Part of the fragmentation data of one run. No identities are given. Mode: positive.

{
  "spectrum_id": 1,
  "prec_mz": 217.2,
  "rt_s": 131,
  "peak_mz": [129.8,171.1,189.0,199.1],
  "i": [0.080,0.155,1.000,0.171]
}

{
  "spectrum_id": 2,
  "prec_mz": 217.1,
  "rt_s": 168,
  "peak_mz": [129.9,170.9,189.0,199.1],
  "i": [0.049,0.166,1.000,0.174]
}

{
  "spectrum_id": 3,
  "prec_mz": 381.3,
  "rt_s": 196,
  "peak_mz": [201.0,219.1,265.1,283.1,289.2,291.2,321.2,334.7,335.4,336.1,363.2],
  "i": [0.724,1.000,0.063,0.118,0.354,0.042,0.065,0.059,0.072,0.174,0.094]
}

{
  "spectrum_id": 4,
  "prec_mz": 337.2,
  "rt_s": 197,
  "peak_mz": [174.9,185.1,205.1,211.0,217.0,249.0,277.1,293.1,319.2,337.2],
  "i": [0.343,0.057,0.092,0.044,0.047,0.189,0.362,1.000,0.117,0.148]
}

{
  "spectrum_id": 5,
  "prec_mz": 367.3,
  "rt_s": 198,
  "peak_mz": [184.9,186.2,187.1,203.0,204.2,205.0,246.9,277.0,307.1,311.3,331.1,339.3,349.1],
  "i": [0.537,0.308,0.472,0.836,0.390,1.000,0.065,0.156,0.273,0.062,0.050,0.060,0.343]
}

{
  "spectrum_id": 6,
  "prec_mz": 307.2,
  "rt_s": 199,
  "peak_mz": [145.0,167.1,185.2,186.9,195.0,209.1,223.1,229.2,247.0,252.9,261.1,270.9,277.1,279.1,289.1],
  "i": [0.268,0.050,0.082,0.104,0.123,0.061,0.058,0.048,0.324,0.061,0.138,0.073,0.277,0.217,1.000]
}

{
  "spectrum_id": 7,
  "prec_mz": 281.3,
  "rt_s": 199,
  "peak_mz": [182.1,190.9,191.6,200.1,263.2,265.1,272.2],
  "i": [0.077,0.555,0.065,1.000,0.135,0.048,0.478]
}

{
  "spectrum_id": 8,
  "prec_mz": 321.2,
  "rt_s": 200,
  "peak_mz": [78.4,123.9,146.9,149.3,159.0,171.1,175.2,177.3,185.1,201.2,219.0,223.2,224.8,230.9,243.4,245.3,261.0,261.6,262.4,279.0,280.3,285.1,303.1,321.3],
  "i": [0.081,0.050,0.044,0.068,1.000,0.054,0.120,0.089,0.652,0.053,0.041,0.054,0.152,0.086,0.142,0.075,0.462,0.043,0.109,0.055,0.119,0.167,0.861,0.354]
}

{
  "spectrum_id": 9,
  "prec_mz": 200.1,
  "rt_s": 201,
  "peak_mz": [145.9,155.1,160.8,170.0,182.1,191.1],
  "i": [0.050,0.242,0.078,0.160,0.110,1.000]
}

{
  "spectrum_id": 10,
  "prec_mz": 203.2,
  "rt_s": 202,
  "peak_mz": [105.0,113.0,120.9,133.0,142.9,147.1,157.2,161.0,173.0,173.9,175.0,181.9,183.0,185.0,193.9,203.2],
  "i": [0.050,0.198,0.089,0.051,0.412,0.049,0.082,0.715,0.185,0.080,0.406,0.304,0.422,1.000,0.059,0.170]
}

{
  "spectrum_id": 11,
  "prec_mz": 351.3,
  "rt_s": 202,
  "peak_mz": [169.1,189.1,193.9,217.2,225.1,235.1,243.1,263.2,267.1,281.3,305.4,307.1,315.3,321.3,333.3,342.3,351.2],
  "i": [0.044,0.499,0.042,0.235,0.073,0.043,0.084,0.333,0.097,0.091,0.160,1.000,0.045,0.047,0.214,0.051,0.226]
}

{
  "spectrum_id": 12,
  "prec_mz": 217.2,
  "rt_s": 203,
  "peak_mz": [129.9,171.0,187.0,189.0,199.0],
  "i": [0.079,0.147,0.087,1.000,0.148]
}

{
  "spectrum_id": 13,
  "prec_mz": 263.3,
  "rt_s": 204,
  "peak_mz": [129.9,217.1,235.1,245.1],
  "i": [1.000,0.220,0.359,0.092]
}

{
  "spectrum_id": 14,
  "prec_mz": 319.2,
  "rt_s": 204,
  "peak_mz": [245.1,259.2,289.2,301.2],
  "i": [1.000,0.060,0.234,0.296]
}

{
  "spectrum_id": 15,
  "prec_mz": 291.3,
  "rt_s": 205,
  "peak_mz": [170.8,185.0,191.6,200.3,201.1,209.6,231.1,273.1,281.9],
  "i": [0.048,0.099,0.135,1.000,0.322,0.049,0.062,0.190,0.314]
}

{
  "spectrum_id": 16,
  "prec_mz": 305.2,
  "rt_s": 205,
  "peak_mz": [141.0,142.8,155.1,173.1,184.9,199.2,202.9,207.1,211.3,215.1,215.7,217.1,220.9,231.2,245.0,246.2,259.2,261.2,263.1,267.1,269.4,271.1,285.3,287.3,293.2,295.5,305.1],
  "i": [0.062,0.286,0.119,0.083,0.275,0.046,0.046,0.195,0.089,1.000,0.149,0.166,0.214,0.114,0.299,0.105,0.182,0.380,0.084,0.106,0.054,0.054,0.041,0.562,0.158,0.079,0.778]
}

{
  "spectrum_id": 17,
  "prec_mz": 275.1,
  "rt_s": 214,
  "peak_mz": [94.9,122.9,136.7,174.8,182.2,185.1,186.0,187.2,191.3,201.0,215.3,217.2,226.3,229.2,230.2,231.2,234.0,239.1,243.0,244.2,245.1,246.9,252.0,257.1,260.1,266.7],
  "i": [0.133,0.064,0.085,0.045,0.107,0.062,0.046,0.085,0.102,0.181,0.067,1.000,0.099,0.157,0.158,0.104,0.355,0.297,0.231,0.062,0.121,0.075,0.112,0.930,0.060,0.068]
}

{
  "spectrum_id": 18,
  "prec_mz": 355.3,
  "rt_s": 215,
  "peak_mz": [185.1,192.2,193.1,267.1,285.1,294.2,295.2,299.3,323.3,324.2,325.2,337.2],
  "i": [0.381,0.121,0.716,0.689,0.053,0.051,0.060,0.043,0.124,1.000,0.559,0.049]
}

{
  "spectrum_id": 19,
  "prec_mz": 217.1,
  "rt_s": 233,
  "peak_mz": [129.9,170.9,189.0,199.0],
  "i": [0.067,0.156,1.000,0.126]
}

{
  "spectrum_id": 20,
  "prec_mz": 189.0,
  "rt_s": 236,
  "peak_mz": [57.8,69.8,71.9,89.9,101.9,113.9,116.0,143.0,145.0,146.0,170.9],
  "i": [0.169,0.070,0.047,0.145,1.000,0.042,0.074,0.125,0.174,0.050,0.201]
}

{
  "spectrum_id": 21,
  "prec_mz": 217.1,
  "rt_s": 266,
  "peak_mz": [129.9,171.1,189.1,199.0],
  "i": [0.084,0.199,1.000,0.159]
}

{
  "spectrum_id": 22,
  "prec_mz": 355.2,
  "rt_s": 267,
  "peak_mz": [185.0,192.0,193.0,267.1,285.1,294.1,295.3,323.2,324.2,325.3,337.3],
  "i": [0.272,0.104,0.530,0.496,0.044,0.043,0.057,0.173,1.000,0.431,0.046]
}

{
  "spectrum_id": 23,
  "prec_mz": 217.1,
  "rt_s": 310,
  "peak_mz": [130.0,171.1,189.1,199.1],
  "i": [0.065,0.151,1.000,0.159]
}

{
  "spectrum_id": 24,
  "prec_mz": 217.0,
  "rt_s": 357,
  "peak_mz": [130.1,171.0,189.0,199.2],
  "i": [0.075,0.169,1.000,0.146]
}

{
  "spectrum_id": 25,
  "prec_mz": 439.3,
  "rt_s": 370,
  "peak_mz": [185.0,201.0,202.2,203.0,259.0,276.2,277.2,278.3,301.2,358.8,392.8,397.6,408.3,409.4,421.3,424.5,439.3],
  "i": [0.107,0.295,0.205,0.264,1.000,0.049,0.683,0.147,0.060,0.047,0.059,0.050,0.299,0.483,0.361,0.225,0.167]
}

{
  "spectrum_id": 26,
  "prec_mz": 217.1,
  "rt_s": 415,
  "peak_mz": [130.0,171.0,189.1,199.1],
  "i": [0.047,0.145,1.000,0.149]
}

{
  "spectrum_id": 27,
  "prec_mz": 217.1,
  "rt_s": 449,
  "peak_mz": [129.9,171.0,189.2,199.1],
  "i": [0.058,0.153,1.000,0.130]
}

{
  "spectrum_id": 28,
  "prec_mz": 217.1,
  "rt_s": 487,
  "peak_mz": [129.9,171.0,189.0,199.1],
  "i": [0.077,0.182,1.000,0.133]
}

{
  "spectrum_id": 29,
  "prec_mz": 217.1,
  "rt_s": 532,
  "peak_mz": [129.9,170.9,189.1,199.1],
  "i": [0.065,0.149,1.000,0.157]
}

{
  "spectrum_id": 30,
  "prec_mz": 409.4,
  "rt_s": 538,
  "peak_mz": [201.1,203.0,229.2,231.1,247.2],
  "i": [0.075,0.624,1.000,0.220,0.050]
}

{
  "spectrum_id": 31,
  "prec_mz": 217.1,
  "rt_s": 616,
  "peak_mz": [129.8,170.9,189.0,199.0],
  "i": [0.057,0.161,1.000,0.136]
}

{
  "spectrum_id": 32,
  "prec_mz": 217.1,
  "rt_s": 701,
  "peak_mz": [130.0,171.1,189.0,199.1],
  "i": [0.050,0.151,1.000,0.130]
}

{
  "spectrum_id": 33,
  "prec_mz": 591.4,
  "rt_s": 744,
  "peak_mz": [175.0,232.1,337.2,338.2,351.3,363.3,365.2,381.2,399.3,429.3,430.4,529.6,543.3,560.3,561.4],
  "i": [0.064,0.058,0.173,0.080,0.271,0.164,0.201,0.234,0.073,1.000,0.067,0.045,0.050,0.250,0.495]
}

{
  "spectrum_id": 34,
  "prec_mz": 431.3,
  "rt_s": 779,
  "peak_mz": [269.0,298.2,329.0,343.3,383.2,385.1,413.3,416.3,417.4],
  "i": [0.447,0.108,0.067,0.296,0.083,0.081,0.308,1.000,0.047]
}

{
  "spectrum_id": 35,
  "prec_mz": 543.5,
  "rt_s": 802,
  "peak_mz": [308.6,309.3,351.1,363.3,381.2,382.3,496.5,497.4,499.5,513.3,514.5,525.5,526.4,534.3],
  "i": [0.056,0.320,0.119,0.079,0.665,0.062,0.056,0.104,0.062,1.000,0.190,0.365,0.095,0.079]
}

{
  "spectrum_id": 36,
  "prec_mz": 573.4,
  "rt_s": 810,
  "peak_mz": [309.3,381.2,393.3,411.2,543.4],
  "i": [0.124,0.122,0.174,1.000,0.261]
}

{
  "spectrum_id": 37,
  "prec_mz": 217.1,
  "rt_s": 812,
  "peak_mz": [130.0,171.1,189.0,199.1],
  "i": [0.042,0.156,1.000,0.143]
}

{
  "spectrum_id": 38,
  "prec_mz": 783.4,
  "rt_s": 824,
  "peak_mz": [463.3,479.3,480.5,481.3,488.3,489.2,755.4],
  "i": [0.059,0.619,1.000,0.770,0.043,0.047,0.074]
}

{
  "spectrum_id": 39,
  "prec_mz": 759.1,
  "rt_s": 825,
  "peak_mz": [229.1,277.4,281.2,295.0,303.1,487.2,546.3,597.6,627.2,639.8,657.7,696.6,701.6,715.2,741.6],
  "i": [0.082,0.047,0.042,0.523,1.000,0.051,0.051,0.087,0.048,0.157,0.048,0.045,0.371,0.070,0.149]
}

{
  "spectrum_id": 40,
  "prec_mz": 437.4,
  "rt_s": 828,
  "peak_mz": [293.2,335.2,375.2,376.4,377.3,419.2,428.0,437.5],
  "i": [0.143,0.051,1.000,0.148,0.299,0.193,0.046,0.199]
}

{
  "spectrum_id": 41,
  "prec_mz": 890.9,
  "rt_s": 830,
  "peak_mz": [295.0,455.2,458.4,521.6,548.6,622.2,628.7,635.7,637.3,657.4,673.6,695.4,728.8,770.5,801.5,815.4,890.8],
  "i": [0.221,0.249,0.140,0.105,0.305,0.207,0.244,1.000,0.324,0.180,0.413,0.062,0.281,0.050,0.056,0.320,0.056]
}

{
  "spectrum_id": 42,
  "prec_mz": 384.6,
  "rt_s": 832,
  "peak_mz": [129.1,133.1,145.8,183.2,218.0,223.4,231.2,234.0,238.4,252.3,263.3,272.2,283.1,314.3,323.3,340.1,341.2,342.3,343.5,346.0,348.5,349.1,353.2,354.5,362.4,366.1,367.3,368.2],
  "i": [0.073,0.305,0.132,0.131,0.123,0.346,0.160,0.115,0.260,0.263,0.076,0.092,0.092,0.118,0.291,1.000,0.088,0.525,0.218,0.609,0.195,0.169,0.085,0.093,0.093,0.320,0.619,0.145]
}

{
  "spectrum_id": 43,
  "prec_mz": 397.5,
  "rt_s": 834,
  "peak_mz": [177.2,183.0,185.0,203.1,213.2,235.0,247.0,271.2,273.8,278.1,293.4,296.4,309.2,323.3,333.3,335.0,339.1,341.3,352.8,353.6,356.3,361.6,367.3,368.6,369.3,379.3,388.9,397.2],
  "i": [0.091,0.081,0.059,0.637,0.115,0.052,0.081,0.077,0.075,0.111,0.117,0.073,0.136,0.131,0.057,0.073,0.255,0.201,0.078,0.057,0.212,0.139,0.087,0.066,0.052,1.000,0.100,0.136]
}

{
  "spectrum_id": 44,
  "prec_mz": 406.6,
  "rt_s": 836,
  "peak_mz": [176.9,221.1,222.1,245.4,275.2,276.5,281.1,301.0,303.2,315.3,318.1,342.2,344.5,348.2,349.4,353.1,362.2,363.2,370.1,374.4,388.1,389.3,390.2,398.0],
  "i": [0.191,0.211,0.071,0.112,0.092,0.086,0.107,0.076,0.079,0.069,0.138,0.046,0.046,0.110,1.000,0.079,0.306,0.196,0.065,0.065,0.279,0.133,0.067,0.070]
}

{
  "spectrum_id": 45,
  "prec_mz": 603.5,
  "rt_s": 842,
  "peak_mz": [184.9,309.1,440.2,441.2,442.4,543.5,572.4,573.6,585.5,588.2],
  "i": [0.092,0.295,0.147,1.000,0.091,0.041,0.179,0.125,0.054,0.093]
}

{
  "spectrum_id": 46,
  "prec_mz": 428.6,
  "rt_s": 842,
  "peak_mz": [177.0,185.3,186.3,195.2,199.2,221.2,249.0,255.1,267.5,283.2,298.2,309.7,339.1,341.1,353.2,358.8,362.3,367.5,371.1,382.2,383.5,385.1,386.1,387.1,410.3,411.2,412.5,419.8],
  "i": [0.096,0.121,0.077,0.063,0.081,0.304,0.070,0.197,0.091,0.056,0.075,0.083,0.063,1.000,0.311,0.079,0.114,0.068,0.121,0.056,0.156,0.337,0.167,0.154,0.174,0.306,0.102,0.147]
}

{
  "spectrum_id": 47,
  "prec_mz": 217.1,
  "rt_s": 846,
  "peak_mz": [171.0,189.0,199.1],
  "i": [0.169,1.000,0.138]
}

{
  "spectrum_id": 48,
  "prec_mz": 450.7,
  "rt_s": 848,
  "peak_mz": [132.7,221.1,271.3,287.1,288.2,300.2,303.1,331.4,335.5,349.1,365.2,374.9,378.4,393.3,394.1,399.7,402.7,405.3,406.2,407.1,409.0,410.1,414.6,415.3,420.3,432.2,433.3,444.7],
  "i": [0.141,0.108,0.068,0.114,0.252,0.083,0.095,0.289,0.060,0.079,0.063,0.065,0.104,1.000,0.068,0.088,0.131,0.256,0.300,0.061,0.277,0.106,0.177,0.097,0.083,0.068,0.092,0.269]
}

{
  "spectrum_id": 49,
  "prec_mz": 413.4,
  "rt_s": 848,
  "peak_mz": [202.9,205.0,216.9,227.6,265.2,287.3,293.2,296.9,321.7,323.4,329.2,345.2,353.2,355.1,359.1,365.8,370.2,373.5,383.5,384.7,389.3,395.4,396.5,404.3,405.3,413.1],
  "i": [0.059,0.043,0.055,0.081,0.071,0.079,0.049,0.050,0.077,0.127,0.043,0.153,0.097,0.091,0.070,0.146,0.072,0.108,0.172,1.000,0.069,0.559,0.223,0.118,0.108,0.059]
}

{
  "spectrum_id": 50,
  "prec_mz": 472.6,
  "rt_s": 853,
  "peak_mz": [186.0,199.5,218.2,221.0,243.0,274.9,310.1,311.3,315.6,331.1,345.2,361.1,370.5,372.6,394.2,410.2,412.6,414.5,423.0,426.5,428.5,429.5,431.2,454.3,455.2,457.4,463.5,472.5],
  "i": [0.236,0.259,0.244,0.168,0.605,0.334,0.171,0.209,0.259,0.247,0.181,0.411,0.295,0.253,0.225,0.170,0.196,0.252,0.279,0.535,0.351,0.188,0.322,1.000,0.591,0.961,0.661,0.171]
}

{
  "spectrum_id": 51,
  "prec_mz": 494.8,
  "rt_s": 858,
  "peak_mz": [177.0,228.1,238.9,261.0,276.8,317.5,335.7,350.2,375.4,381.4,393.4,405.3,408.6,409.5,422.4,431.6,432.3,437.4,451.3,458.4,459.4,462.3,476.5,477.4,479.5,483.0,485.8,488.6],
  "i": [0.170,0.124,0.072,0.085,0.080,0.056,0.076,0.058,0.066,0.057,0.046,0.099,0.072,0.147,0.058,0.108,0.049,1.000,0.165,0.078,0.095,0.059,0.072,0.450,0.076,0.043,0.309,0.083]
}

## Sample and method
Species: Actaea racemosa
Mass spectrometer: LTQ XL
This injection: material: leaf extract
Study: Analysis of botanicals and botanical supplements by LC-MS/MS-based molecular networking: approaches for annotating plant metabolites and authentication
Repository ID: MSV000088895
